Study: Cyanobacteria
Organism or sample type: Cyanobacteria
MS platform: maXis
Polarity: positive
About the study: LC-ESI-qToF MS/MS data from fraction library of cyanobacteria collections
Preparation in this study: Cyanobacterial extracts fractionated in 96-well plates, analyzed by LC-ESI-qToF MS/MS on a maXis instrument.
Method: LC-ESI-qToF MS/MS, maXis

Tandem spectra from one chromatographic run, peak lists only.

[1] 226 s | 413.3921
{"productMz": [109.0334, 147.0801, 148.1261, 161.1001, 197.0625, 202.0912, 215.0993, 222.2164, 223.1329, 229.1209, 233.1108, 234.0870, 255.0871, 269.1147, 281.9988, 285.1283, 331.1849, 335.0818, 339.2065, 371.1852, 393.2197, 411.2271], "height": [57, 52, 55, 51, 63, 57, 63, 55, 67, 51, 52, 59, 54, 100, 54, 52, 97, 52, 57, 82, 84, 70]}

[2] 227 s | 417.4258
{"productMz": [205.0768, 214.9827, 218.1262, 234.0841, 245.1159, 246.1230, 255.1373, 259.1392, 259.1676, 274.0466, 325.2050, 331.1511, 332.1560, 340.1162, 342.0013, 355.2254, 371.1822, 372.1847, 375.0761, 401.2237, 414.1920, 415.2072], "height": [5, 6, 8, 6, 9, 6, 5, 8, 10, 6, 5, 9, 6, 6, 6, 13, 20, 5, 7, 9, 8, 100]}

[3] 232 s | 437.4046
{"productMz": [101.0590, 119.0823, 137.0164, 147.0770, 203.1080, 263.1290, 273.1281, 275.1246, 277.0587, 284.1916, 292.1290, 305.1320, 306.1832, 319.1512, 338.1666, 346.0385, 349.1609, 350.1700, 371.1874, 398.1722, 417.2233, 435.2351], "height": [29, 26, 28, 32, 28, 29, 31, 43, 29, 28, 28, 30, 32, 32, 31, 36, 50, 54, 40, 37, 44, 100]}

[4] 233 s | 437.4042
{"productMz": [129.0379, 157.0997, 159.0793, 165.0896, 165.1280, 166.9586, 168.0841, 195.0984, 229.0759, 249.1178, 278.1429, 303.1533, 304.1604, 305.1363, 311.0316, 335.1439, 347.9179, 372.9866, 373.1826, 417.2222, 419.2398, 435.2296], "height": [29, 25, 31, 26, 26, 29, 25, 25, 29, 30, 27, 59, 29, 29, 25, 26, 31, 25, 27, 31, 37, 100]}

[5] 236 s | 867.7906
{"productMz": [149.9530, 188.0294, 207.8314, 288.9143, 293.1983, 307.1035, 311.1195, 392.2119, 420.7258, 437.1898, 438.1992, 453.1667, 453.2348, 454.1689, 455.1663, 461.2032, 509.5762, 548.8432, 582.9288, 663.1423, 757.0029, 792.7425], "height": [6, 6, 5, 5, 7, 5, 5, 6, 5, 6, 9, 100, 5, 33, 20, 5, 6, 6, 5, 5, 8, 5]}

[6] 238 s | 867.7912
{"productMz": [145.1001, 148.9652, 196.0722, 216.0897, 346.1866, 377.0554, 382.1339, 411.1243, 414.3663, 437.1933, 438.1982, 452.8701, 453.0050, 453.1659, 454.1724, 455.1691, 457.2414, 551.8767, 576.8046, 684.7012, 697.2698, 814.3662], "height": [6, 5, 5, 5, 6, 5, 5, 5, 4, 27, 5, 4, 4, 100, 23, 17, 5, 5, 5, 5, 6, 5]}

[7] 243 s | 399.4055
{"productMz": [109.0979, 169.1303, 187.2088, 213.1223, 215.1372, 231.1342, 243.0949, 259.1422, 267.2183, 297.1942, 299.2029, 303.2274, 310.8875, 321.1307, 323.2200, 351.1876, 359.2126, 362.8951, 365.1540, 394.7808, 397.1940, 397.2509], "height": [69, 85, 95, 75, 72, 69, 72, 79, 72, 87, 70, 69, 84, 88, 72, 79, 73, 73, 75, 79, 95, 100]}

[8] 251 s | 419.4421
{"productMz": [157.0471, 193.0847, 209.0749, 245.1101, 257.1057, 257.1504, 273.1426, 288.9239, 331.1501, 332.1542, 333.1612, 344.9399, 357.2391, 369.3559, 371.1796, 371.2079, 372.1898, 399.2137, 400.2180, 401.2279, 403.4103, 417.2218], "height": [10, 11, 11, 12, 15, 12, 16, 10, 53, 22, 12, 10, 12, 12, 13, 14, 15, 19, 12, 16, 10, 100]}

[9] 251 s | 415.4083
{"productMz": [119.0823, 136.0886, 140.9194, 151.0732, 151.1099, 188.1191, 207.0544, 213.1193, 223.1337, 249.1097, 257.1632, 257.9136, 275.1297, 331.1550, 334.7575, 334.9250, 337.1317, 337.1609, 359.2011, 369.1556, 375.1451, 413.1935], "height": [58, 64, 57, 57, 61, 65, 59, 58, 54, 70, 69, 56, 64, 54, 54, 58, 56, 64, 68, 63, 58, 100]}

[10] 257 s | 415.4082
{"productMz": [162.0537, 164.1144, 181.0837, 191.0590, 204.9498, 209.1329, 236.1018, 253.1009, 266.1235, 273.1414, 293.1299, 317.1391, 322.0979, 325.1655, 331.1571, 352.1953, 361.1689, 369.1651, 371.1834, 399.0184, 413.1919, 413.2665], "height": [21, 21, 24, 21, 23, 25, 21, 28, 22, 24, 23, 22, 25, 23, 100, 22, 22, 21, 22, 21, 59, 30]}

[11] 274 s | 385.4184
{"productMz": [122.0977, 179.9625, 183.0291, 186.9233, 195.0971, 214.9274, 215.1608, 220.9401, 249.9211, 281.1778, 301.1352, 305.1852, 305.2234, 305.9295, 308.9823, 318.0222, 319.2298, 327.9164, 345.1290, 383.1759, 383.2143, 383.3371], "height": [54, 54, 61, 57, 60, 74, 60, 65, 56, 60, 64, 65, 58, 64, 100, 58, 64, 61, 64, 58, 69, 72]}

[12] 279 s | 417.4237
{"productMz": [137.0657, 159.0763, 178.0944, 205.0816, 273.1945, 287.1535, 303.1657, 313.1763, 315.1540, 327.8879, 328.9336, 330.1472, 331.1460, 339.0890, 341.0850, 341.1710, 360.2286, 370.1842, 371.1798, 373.2051, 401.2300, 415.2065], "height": [7, 7, 8, 7, 7, 15, 7, 9, 16, 8, 7, 8, 19, 12, 7, 18, 8, 8, 11, 9, 10, 100]}

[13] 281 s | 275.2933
{"productMz": [107.0893, 140.1083, 145.1027, 162.9668, 167.0359, 169.0918, 190.0182, 192.9395, 195.0930, 197.0226, 199.0286, 201.0463, 201.1242, 202.0463, 211.0653, 215.1012, 217.1062, 222.1218, 229.9503, 234.9528, 273.0938, 273.1458], "height": [23, 33, 28, 23, 29, 27, 33, 23, 22, 24, 21, 22, 23, 23, 21, 28, 22, 32, 23, 27, 28, 100]}

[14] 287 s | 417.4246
{"productMz": [82.9446, 111.0374, 147.0370, 174.0700, 178.0919, 211.0913, 235.1269, 247.1308, 259.1255, 272.1709, 274.1525, 297.1423, 315.1564, 331.1536, 339.0885, 341.1660, 343.1786, 347.2509, 357.2372, 371.1836, 372.1870, 415.2027], "height": [13, 13, 20, 12, 17, 12, 14, 20, 13, 18, 13, 16, 100, 23, 16, 57, 18, 12, 23, 35, 19, 36]}

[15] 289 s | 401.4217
{"productMz": [157.0950, 221.9234, 229.8872, 233.0810, 237.1084, 273.1058, 275.1253, 282.8990, 288.1812, 296.7938, 301.1746, 319.3689, 321.2084, 330.0208, 355.1597, 355.1972, 361.1735, 364.0303, 383.2130, 391.2750, 399.2134, 399.3012], "height": [12, 14, 14, 15, 12, 12, 14, 13, 15, 12, 26, 15, 14, 15, 12, 12, 18, 18, 13, 12, 100, 17]}

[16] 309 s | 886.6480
{"productMz": [254.1410, 410.0805, 411.0784, 622.7288, 631.0535, 687.1767, 689.1237, 700.3101, 741.1548, 748.2116, 765.0325, 790.2170, 791.2217, 792.2175, 793.2708, 794.1989, 820.8410, 826.1941, 829.8499, 833.0916, 850.2487, 852.2368], "height": [47, 54, 35, 35, 37, 41, 35, 43, 49, 51, 37, 100, 68, 76, 41, 42, 40, 44, 38, 43, 55, 52]}

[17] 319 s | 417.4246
{"productMz": [118.8893, 167.0679, 168.0702, 245.1106, 257.0042, 283.0282, 285.0286, 285.1420, 287.1608, 291.1193, 315.1551, 331.1476, 339.1557, 341.1692, 350.8936, 359.2169, 387.4269, 399.2149, 400.2259, 415.0934, 415.2064, 415.2705], "height": [21, 100, 33, 38, 23, 38, 28, 51, 24, 29, 48, 30, 22, 21, 24, 27, 25, 57, 24, 21, 28, 23]}

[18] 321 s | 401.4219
{"productMz": [128.9591, 151.1054, 153.0636, 156.9429, 162.9570, 195.0959, 217.1239, 220.1012, 235.9849, 237.1081, 252.8838, 281.0380, 296.1394, 315.1532, 321.9200, 325.0728, 339.9370, 341.0495, 353.0890, 370.6927, 371.6895, 399.2143], "height": [16, 15, 15, 17, 15, 16, 16, 17, 16, 23, 16, 17, 16, 22, 16, 17, 16, 16, 20, 16, 18, 100]}

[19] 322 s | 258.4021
{"productMz": [123.1112, 133.0352, 145.1074, 162.9698, 165.0232, 171.0170, 178.8963, 178.9469, 181.1228, 189.1606, 190.0894, 197.0962, 197.9733, 200.9926, 209.0436, 215.9794, 217.0942, 226.1072, 241.0766, 248.9939, 256.2599, 256.3004], "height": [100, 59, 67, 65, 54, 60, 71, 77, 56, 54, 56, 76, 90, 74, 55, 63, 73, 60, 60, 55, 59, 59]}

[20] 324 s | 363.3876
{"productMz": [103.0551, 105.0645, 155.1157, 158.9581, 165.1893, 182.9993, 193.9826, 197.0235, 212.1098, 217.0853, 217.8747, 226.9507, 250.8969, 255.1761, 289.1778, 299.1967, 317.2087, 329.2614, 339.1883, 339.8849, 342.0968, 361.2336], "height": [22, 22, 28, 26, 24, 22, 24, 22, 22, 22, 26, 24, 22, 24, 22, 34, 42, 23, 23, 22, 22, 100]}

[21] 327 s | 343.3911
{"productMz": [109.0980, 123.1178, 137.0578, 145.0643, 147.0868, 147.1104, 149.0941, 161.0915, 163.1499, 186.1351, 195.1344, 196.0807, 196.1281, 201.1606, 203.1745, 249.1870, 263.1844, 277.1775, 278.1823, 303.1584, 321.1417, 327.2465], "height": [6, 6, 35, 6, 5, 11, 6, 7, 6, 7, 10, 6, 8, 10, 11, 9, 5, 100, 33, 7, 6, 6]}

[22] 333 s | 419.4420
{"productMz": [147.0383, 167.0675, 218.1225, 219.0969, 239.0995, 247.1290, 259.1286, 275.1228, 276.1269, 285.1458, 287.1619, 301.1396, 302.1469, 315.1523, 331.1506, 332.1517, 354.1744, 371.1801, 372.1874, 383.2133, 401.2238, 417.2227], "height": [38, 18, 15, 34, 20, 20, 28, 100, 19, 41, 19, 29, 17, 19, 40, 21, 17, 68, 19, 26, 14, 18]}

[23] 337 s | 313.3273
{"productMz": [99.0430, 102.9945, 122.0515, 129.0695, 133.0581, 148.0753, 159.1137, 165.0896, 192.8812, 209.1010, 215.0351, 215.0643, 218.9569, 227.0985, 233.1104, 237.1076, 238.8511, 265.1829, 266.9230, 298.0628, 311.1552, 311.3017], "height": [66, 62, 42, 41, 40, 40, 58, 57, 46, 42, 40, 43, 53, 60, 46, 43, 54, 59, 41, 47, 100, 51]}

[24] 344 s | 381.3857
{"productMz": [91.0563, 145.1026, 157.1094, 163.0761, 173.1363, 178.1253, 205.1236, 207.0317, 218.1627, 226.9633, 243.9458, 265.0728, 265.1895, 289.9160, 313.1750, 315.2002, 337.1978, 337.2453, 353.1639, 361.1311, 361.2403, 379.2417], "height": [31, 27, 25, 24, 23, 24, 26, 22, 24, 26, 23, 26, 31, 24, 100, 25, 24, 23, 31, 24, 25, 26]}

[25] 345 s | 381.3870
{"productMz": [132.9731, 147.1131, 152.1095, 153.0780, 155.1058, 164.9694, 175.9516, 190.0344, 204.1017, 207.1432, 208.1410, 223.1279, 228.0499, 237.1810, 248.9057, 263.1745, 288.9510, 301.1688, 303.1546, 315.1859, 319.1227, 379.8734], "height": [71, 84, 84, 83, 78, 95, 75, 81, 73, 83, 76, 73, 73, 81, 100, 76, 78, 81, 83, 83, 79, 81]}

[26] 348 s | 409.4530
{"productMz": [99.9897, 135.0854, 145.0497, 200.0822, 221.0757, 230.9224, 241.1442, 258.9627, 263.0936, 263.1287, 279.1604, 280.1505, 281.1719, 305.0768, 307.1911, 308.1987, 313.1764, 322.6548, 331.0471, 333.2433, 373.2051, 407.1740], "height": [38, 44, 36, 38, 38, 39, 43, 37, 52, 38, 100, 39, 55, 39, 63, 42, 37, 43, 48, 39, 39, 59]}

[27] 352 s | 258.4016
{"productMz": [107.9663, 109.0960, 130.0618, 132.9987, 135.1182, 143.0845, 147.9860, 175.0795, 178.0539, 197.9774, 214.2746, 216.1282, 217.1004, 217.1561, 221.1415, 225.2437, 229.0838, 234.9590, 239.1283, 240.2731, 256.2601, 256.2964], "height": [61, 51, 54, 60, 49, 63, 56, 52, 52, 55, 53, 53, 61, 56, 51, 54, 56, 63, 53, 53, 57, 100]}

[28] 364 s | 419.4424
{"productMz": [162.0637, 167.0672, 168.0713, 169.0732, 195.0630, 207.0955, 219.0992, 223.0958, 243.8493, 259.1299, 287.1632, 298.1280, 305.1847, 337.1501, 342.1004, 357.2030, 358.2101, 359.2140, 371.1669, 382.6980, 401.2248, 417.2282], "height": [41, 91, 49, 47, 47, 70, 43, 42, 43, 59, 61, 43, 45, 44, 41, 57, 41, 45, 57, 41, 86, 100]}

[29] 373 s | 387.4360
{"productMz": [116.9059, 175.2266, 181.1173, 198.9946, 210.1034, 253.0004, 258.8605, 266.9843, 276.0991, 279.9810, 305.0041, 317.2028, 325.2105, 327.2321, 327.9737, 328.2296, 346.2163, 367.7632, 370.0563, 375.1145, 384.2411, 385.2333], "height": [7, 7, 7, 11, 9, 7, 7, 7, 7, 8, 8, 9, 7, 7, 8, 9, 7, 8, 7, 9, 9, 100]}

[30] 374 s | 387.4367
{"productMz": [107.0480, 109.1021, 115.8948, 153.9360, 181.0504, 193.0582, 198.0807, 207.0374, 217.9159, 226.9637, 254.1379, 255.1199, 259.1648, 269.1900, 272.0672, 289.8720, 318.1498, 319.1218, 326.7462, 371.2542, 372.2645, 385.2304], "height": [30, 31, 37, 42, 32, 36, 32, 32, 36, 38, 30, 36, 36, 34, 31, 30, 36, 32, 36, 36, 36, 100]}

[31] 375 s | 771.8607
{"productMz": [132.9870, 163.1066, 226.9487, 227.0116, 247.2011, 269.9541, 341.1587, 358.8396, 416.7678, 430.9174, 452.8697, 457.2629, 471.8092, 498.8972, 609.8810, 612.3404, 661.7487, 663.7516, 684.7171, 691.9734, 695.7629, 700.0733], "height": [69, 57, 61, 71, 59, 64, 57, 56, 59, 59, 57, 73, 67, 100, 57, 71, 63, 61, 63, 61, 71, 60]}

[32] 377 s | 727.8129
{"productMz": [134.0837, 227.1135, 247.1760, 317.1922, 362.8650, 424.8822, 447.2596, 454.8546, 455.9107, 460.8652, 473.1499, 490.0260, 497.5026, 590.2338, 604.8099, 607.7893, 611.8529, 639.2827, 639.3229, 641.3520, 655.1264, 689.3639], "height": [78, 69, 80, 76, 80, 73, 73, 69, 76, 85, 93, 100, 78, 76, 78, 84, 71, 80, 100, 76, 80, 69]}

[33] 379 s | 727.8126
{"productMz": [146.0700, 226.9516, 230.1310, 288.9173, 329.1855, 359.2005, 361.1876, 371.1786, 375.1877, 401.2314, 439.8214, 441.8936, 444.8515, 473.3185, 528.8849, 531.5423, 567.7511, 581.7755, 593.8550, 653.2534, 658.7982, 723.6647], "height": [61, 79, 77, 82, 91, 84, 79, 96, 65, 100, 67, 63, 74, 75, 75, 72, 72, 65, 67, 67, 65, 68]}

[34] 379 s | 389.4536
{"productMz": [105.0685, 107.9702, 149.0210, 153.0903, 166.0778, 167.0280, 177.1335, 248.0809, 319.1050, 327.2209, 356.1194, 363.2933, 371.2599, 372.2566, 387.2488], "height": [40, 37, 33, 39, 31, 29, 35, 32, 40, 38, 42, 37, 100, 55, 94]}

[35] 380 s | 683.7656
{"productMz": [135.0091, 187.1106, 207.0199, 215.0903, 287.1475, 307.2074, 335.1252, 384.2836, 398.1243, 401.2608, 403.2339, 420.2393, 454.8572, 536.8259, 597.6233, 622.2416, 626.0145, 649.7688], "height": [68, 68, 79, 59, 56, 73, 61, 56, 70, 100, 55, 65, 56, 82, 92, 65, 70, 74]}

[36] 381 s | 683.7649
{"productMz": [158.9730, 166.1239, 204.1414, 226.9485, 245.0657, 262.9227, 269.1146, 288.9104, 294.9379, 338.9536, 371.1593, 385.1604, 397.0612, 401.2232, 402.2482, 417.1493, 463.2301, 585.5771, 597.3220, 600.3068, 637.8944, 682.2247], "height": [72, 64, 50, 94, 56, 56, 59, 62, 55, 51, 64, 100, 51, 73, 62, 53, 53, 53, 56, 58, 55, 51]}

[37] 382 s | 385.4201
{"productMz": [163.0810, 164.9846, 185.9286, 249.0815, 252.0579, 266.1589, 287.1409, 383.2205], "height": [45, 44, 50, 38, 42, 45, 55, 100]}

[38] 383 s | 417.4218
{"productMz": [166.1189, 167.0670, 168.0700, 207.0992, 228.1522, 229.1189, 235.0900, 239.0864, 245.1094, 255.1306, 261.1513, 261.1899, 274.1404, 287.1615, 289.9566, 320.9062, 326.8864, 331.1516, 357.2033, 359.2205, 384.2021, 385.2363], "height": [11, 100, 16, 43, 11, 18, 14, 18, 10, 12, 11, 11, 11, 27, 11, 12, 10, 10, 25, 21, 15, 13]}

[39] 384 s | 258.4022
{"productMz": [94.0558, 101.9511, 105.0694, 117.0931, 127.1440, 133.0833, 162.9668, 164.9669, 173.1520, 179.9623, 182.2249, 185.0182, 196.9676, 212.0605, 218.1068, 223.0596, 227.1045, 235.0988, 237.0616, 239.8053, 256.2612, 256.2972], "height": [63, 60, 60, 47, 60, 57, 49, 51, 54, 48, 65, 47, 56, 58, 55, 52, 74, 54, 55, 48, 100, 93]}

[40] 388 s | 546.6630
{"productMz": [135.0785, 164.0047, 196.0750, 201.0883, 257.1122, 259.1102, 287.1511, 305.1639, 309.2408, 315.1895, 319.1832, 320.8740, 367.9234, 371.4469, 418.2311, 428.8986, 440.7900, 449.0918, 463.2816, 467.2818, 479.8472, 529.3689], "height": [71, 78, 62, 57, 53, 54, 53, 51, 59, 69, 59, 65, 74, 63, 54, 69, 53, 66, 56, 60, 59, 100]}

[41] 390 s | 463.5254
{"productMz": [133.9824, 156.0713, 191.1002, 194.9344, 199.1462, 206.0765, 221.2505, 289.0256, 307.1847, 308.2375, 327.0051, 334.9362, 344.0169, 345.7130, 348.1331, 349.1771, 353.6868, 363.2100, 377.1907, 416.8286, 416.8651, 418.8663], "height": [67, 73, 91, 71, 71, 76, 68, 78, 71, 79, 76, 73, 100, 68, 81, 84, 92, 87, 84, 76, 68, 70]}

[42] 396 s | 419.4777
{"productMz": [76.8767, 111.1169, 147.0443, 167.0679, 191.1030, 193.0806, 194.9317, 207.0963, 219.1307, 254.1475, 273.1415, 275.1244, 291.1179, 293.1394, 299.1595, 300.1581, 313.1763, 319.1512, 370.1331, 385.2313, 385.2678, 417.2163], "height": [16, 14, 15, 22, 14, 27, 13, 13, 16, 12, 13, 31, 26, 13, 100, 13, 60, 18, 15, 19, 13, 13]}

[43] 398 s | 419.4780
{"productMz": [124.0798, 147.0379, 167.0642, 180.0422, 200.0849, 207.0972, 208.1408, 219.0961, 247.1694, 275.1244, 276.1282, 282.9032, 299.1602, 301.1404, 302.1470, 313.1758, 319.1488, 332.1521, 382.6626, 385.2340, 401.2216, 417.1990], "height": [13, 24, 21, 13, 13, 17, 12, 13, 14, 100, 21, 12, 40, 25, 19, 28, 17, 15, 15, 14, 17, 12]}

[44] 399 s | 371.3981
{"productMz": [135.0831, 136.0724, 154.0790, 160.1568, 176.9532, 189.0563, 194.2097, 197.1015, 200.9415, 220.9397, 232.9284, 257.1695, 261.0610, 287.1003, 291.9762, 292.2002, 310.9469, 311.8739, 333.0231, 338.7630, 354.3603, 369.1570], "height": [71, 71, 82, 79, 84, 80, 71, 80, 82, 100, 80, 84, 73, 80, 75, 87, 77, 77, 87, 93, 73, 75]}

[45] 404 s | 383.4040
{"productMz": [121.1037, 133.9847, 159.1137, 185.1158, 194.1657, 211.1027, 217.1617, 295.9814, 315.2074, 317.1994, 331.1273, 339.0858, 344.8849, 353.2119, 363.1798, 365.1923, 381.0768, 381.2033], "height": [32, 24, 29, 32, 34, 31, 25, 25, 24, 24, 25, 24, 27, 25, 25, 25, 23, 100]}

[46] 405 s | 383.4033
{"productMz": [98.0257, 112.0732, 162.9134, 165.1227, 177.1122, 178.9467, 187.0944, 230.8968, 257.1517, 258.1566, 259.1198, 273.1413, 289.2488, 309.9619, 313.0524, 322.9160, 335.2128, 337.8483, 355.8828, 365.2756, 373.1246, 381.2018], "height": [50, 46, 39, 41, 47, 51, 44, 52, 56, 62, 42, 41, 42, 47, 50, 44, 51, 45, 45, 40, 39, 100]}

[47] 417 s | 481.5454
{"productMz": [121.0249, 164.0762, 167.9757, 189.1604, 199.1125, 205.0808, 229.1541, 235.0653, 281.1675, 284.0240, 294.2073, 294.6853, 307.1844, 308.1938, 309.1987, 323.2201, 330.9115, 365.2073, 368.2289, 381.0883, 478.3207, 479.3267], "height": [24, 29, 22, 24, 29, 25, 24, 22, 28, 25, 27, 23, 100, 57, 76, 24, 23, 23, 24, 23, 28, 49]}

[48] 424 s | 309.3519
{"productMz": [143.0104, 155.0586, 170.9516, 189.0946, 197.0205, 206.8826, 209.1123, 211.9010, 215.9872, 220.0385, 225.1594, 231.0736, 241.1844, 254.8804, 258.1085, 266.1426, 270.0881, 275.2835, 287.1003, 295.1907, 298.0762, 307.1853], "height": [55, 44, 45, 42, 43, 43, 52, 46, 44, 48, 46, 48, 51, 49, 70, 45, 56, 52, 49, 44, 60, 100]}

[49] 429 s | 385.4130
{"productMz": [119.0845, 147.1180, 185.1319, 200.9530, 206.0708, 216.1160, 219.1041, 230.0979, 306.7824, 308.2095, 309.1989, 317.2099, 324.9717, 329.0376, 344.8663, 354.1247, 361.2596, 383.1838, 383.2163, 383.3095], "height": [57, 50, 49, 50, 54, 42, 40, 43, 43, 41, 50, 39, 48, 42, 40, 40, 43, 47, 100, 52]}

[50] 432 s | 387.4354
{"productMz": [149.0222, 151.0881, 203.0232, 203.1026, 221.1531, 224.1727, 240.0336, 247.1262, 249.1290, 264.9532, 265.0147, 304.1293, 308.1504, 309.2003, 331.3411, 346.8945, 348.1779, 369.2380, 378.1733, 385.1642, 385.2317, 385.2971], "height": [21, 20, 18, 19, 21, 20, 20, 19, 18, 19, 18, 20, 19, 32, 23, 20, 20, 22, 18, 27, 100, 32]}

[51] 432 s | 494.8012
{"productMz": [53.0391, 213.1981, 229.2116, 272.8987, 277.2313, 292.9087, 308.6850, 340.9021, 356.8976, 362.9221, 369.2456, 375.2883, 377.8522, 384.6706, 399.2534, 415.0353, 415.2823, 415.4043, 416.2831, 421.1339, 423.1699, 425.1369], "height": [9, 8, 8, 8, 9, 8, 8, 8, 8, 7, 7, 7, 8, 8, 8, 8, 100, 8, 17, 11, 8, 8]}

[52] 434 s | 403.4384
{"productMz": [103.0005, 107.0809, 112.9638, 169.0914, 206.8969, 219.0951, 222.1243, 223.1278, 225.1117, 231.1281, 237.1013, 249.1066, 269.1211, 271.1419, 289.1776, 293.1602, 300.9275, 333.2375, 335.2200, 344.8812, 381.1696, 401.2271], "height": [37, 29, 29, 29, 33, 33, 30, 31, 33, 55, 53, 33, 37, 29, 33, 33, 38, 30, 29, 30, 31, 100]}

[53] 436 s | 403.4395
{"productMz": [143.0844, 163.1048, 187.0648, 191.0289, 195.0950, 197.0098, 223.1293, 224.0953, 232.1491, 237.1103, 247.0981, 275.1547, 277.1651, 306.9222, 341.9317, 347.2616, 355.1743, 373.2290, 375.2422, 387.2510, 388.2469, 401.2265], "height": [37, 100, 37, 34, 39, 40, 43, 40, 34, 37, 35, 36, 36, 36, 34, 36, 34, 34, 36, 42, 42, 80]}

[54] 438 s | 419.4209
{"productMz": [133.0581, 145.1026, 188.1275, 194.0658, 210.1496, 211.1142, 224.1278, 235.1691, 239.0885, 257.9713, 259.1291, 259.1712, 267.0819, 282.8964, 284.9470, 307.2012, 341.2546, 343.2240, 345.8573, 350.9062, 361.2294, 417.2915], "height": [50, 57, 56, 50, 52, 48, 53, 49, 50, 50, 81, 59, 52, 63, 59, 56, 50, 63, 51, 53, 49, 100]}

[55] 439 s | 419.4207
{"productMz": [174.0826, 199.1461, 207.0315, 219.0922, 220.0898, 224.0820, 226.9532, 282.9020, 283.1292, 288.9543, 324.1757, 340.3544, 345.2467, 349.1825, 357.1758, 361.2518, 371.0481, 378.1765, 382.2737, 385.2478, 412.8890, 417.0436], "height": [80, 83, 72, 81, 83, 100, 86, 83, 70, 72, 86, 72, 77, 77, 75, 81, 83, 89, 73, 81, 73, 88]}

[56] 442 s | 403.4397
{"productMz": [123.0404, 129.0130, 178.0933, 195.1010, 211.0013, 215.1459, 230.1038, 235.1720, 237.1044, 251.1206, 258.1598, 285.9183, 305.1778, 325.2335, 332.2177, 341.2103, 344.8920, 373.9822, 385.2298, 388.2610, 401.2261, 401.3509], "height": [22, 22, 20, 23, 20, 19, 23, 23, 23, 22, 20, 19, 23, 19, 23, 25, 21, 22, 19, 20, 100, 25]}

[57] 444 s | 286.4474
{"productMz": [96.0948, 141.0706, 143.0842, 145.0995, 146.1228, 159.1185, 178.9759, 181.1225, 186.9283, 187.0807, 195.8938, 197.1291, 209.0662, 213.1280, 218.9478, 220.9482, 223.1040, 229.8532, 233.1532, 241.1565, 244.1507, 284.3334], "height": [56, 43, 55, 49, 53, 39, 42, 54, 38, 41, 42, 39, 40, 48, 48, 40, 53, 47, 52, 50, 49, 100]}

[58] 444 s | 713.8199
{"productMz": [199.1488, 243.1394, 278.9030, 279.1423, 293.7328, 297.0260, 311.2909, 315.1504, 339.1906, 347.2052, 352.1765, 361.2139, 365.1347, 367.2239, 368.2515, 369.2369, 370.2393, 371.1761, 495.3563, 549.1684, 639.6946, 711.4218], "height": [9, 11, 11, 8, 9, 10, 9, 8, 16, 9, 9, 10, 9, 22, 11, 100, 18, 10, 11, 11, 10, 12]}

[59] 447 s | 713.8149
{"productMz": [178.0912, 184.1806, 221.9353, 226.9568, 246.8076, 317.2036, 335.1919, 339.1837, 349.1790, 353.0704, 367.2210, 367.2835, 368.2260, 369.2387, 370.2442, 371.1800, 371.2792, 408.0648, 580.8503, 630.7151, 677.2829, 711.4131], "height": [5, 5, 5, 10, 6, 5, 4, 7, 11, 4, 7, 5, 6, 100, 21, 5, 5, 4, 5, 5, 5, 5]}

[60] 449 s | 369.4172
{"productMz": [109.0979, 140.1057, 185.1373, 192.0917, 201.0517, 201.1053, 205.1948, 237.1259, 258.1375, 261.1609, 271.1820, 283.0958, 287.1545, 295.1776, 301.2108, 311.2252, 320.6638, 324.1794, 351.2697, 351.3405, 367.1567, 367.2220], "height": [9, 10, 9, 10, 11, 13, 15, 9, 12, 15, 10, 9, 10, 10, 11, 11, 10, 10, 11, 9, 9, 100]}
